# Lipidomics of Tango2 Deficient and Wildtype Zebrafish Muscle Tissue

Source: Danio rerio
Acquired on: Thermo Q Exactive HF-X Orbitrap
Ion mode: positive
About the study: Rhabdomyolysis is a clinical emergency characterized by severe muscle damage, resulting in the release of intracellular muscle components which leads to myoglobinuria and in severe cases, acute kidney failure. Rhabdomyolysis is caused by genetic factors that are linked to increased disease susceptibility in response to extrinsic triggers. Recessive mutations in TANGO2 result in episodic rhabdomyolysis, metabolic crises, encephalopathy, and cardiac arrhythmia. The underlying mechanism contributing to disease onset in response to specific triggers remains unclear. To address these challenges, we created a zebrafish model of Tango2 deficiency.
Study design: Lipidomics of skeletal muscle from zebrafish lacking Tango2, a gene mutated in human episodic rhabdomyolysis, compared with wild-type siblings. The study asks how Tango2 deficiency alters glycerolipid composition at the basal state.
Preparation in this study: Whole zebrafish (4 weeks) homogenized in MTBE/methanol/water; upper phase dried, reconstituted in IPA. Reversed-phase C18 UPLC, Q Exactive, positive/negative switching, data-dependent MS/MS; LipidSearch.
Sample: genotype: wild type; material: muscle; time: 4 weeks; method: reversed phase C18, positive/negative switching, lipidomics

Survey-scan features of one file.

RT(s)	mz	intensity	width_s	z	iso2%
758	866.6611	2.7e7	5	1	-
758	879.6471	1.6e7	5	1	-
758	839.7038	1.3e7	7	1	-
758	857.6655	1.3e7	4	1	-
758	581.4570	1.0e7	7	1	-
758	662.6448	9.6e6	14	-	-
758	895.6234	6.6e6	7	-	-
758	369.3366	5.8e6	8	-	-
758	579.4416	5.0e6	7	-	-
758	893.7243	4.3e6	28	-	-
758	608.5669	2.5e6	12	-	-
758	692.6192	2.4e6	5	-	-
759	910.7500	1.4e7	29	-	-
759	866.7283	1.4e7	7	-	-
759	1074.7897	1.3e7	5	1	39
759	628.6021	1.1e7	7	1	-
759	674.6452	7.3e6	9	1	-
759	793.6347	7.0e6	11	1	-
759	956.7383	6.9e6	7	1	-
759	831.5918	4.2e6	8	-	-
759	854.7044	3.9e6	7	-	-
759	517.4258	3.2e6	12	-	-
759	644.6345	2.6e6	19	-	-
759	919.7409	2.3e6	10	-	-
761	867.7315	2.3e7	8	1	15
761	784.6459	1.4e7	8	1	19
761	932.7107	7.5e6	5	-	-
761	593.5503	5.2e6	11	1	-
761	921.7549	2.9e6	28	-	-
762	670.6106	5.5e7	7	1	12
762	1302.2605	2.1e7	5	1	38
762	946.7257	1.2e7	9	1	-
762	857.6060	1.1e7	19	1	24
762	827.6161	5.3e6	15	-	-
762	653.6337	4.6e6	11	-	-
762	685.6548	3.3e6	12	-	-
762	831.6511	3.2e6	11	-	-
762	955.7556	2.6e6	5	-	-
763	917.6639	4.9e7	8	1	20
763	848.6772	3.6e7	12	1	-
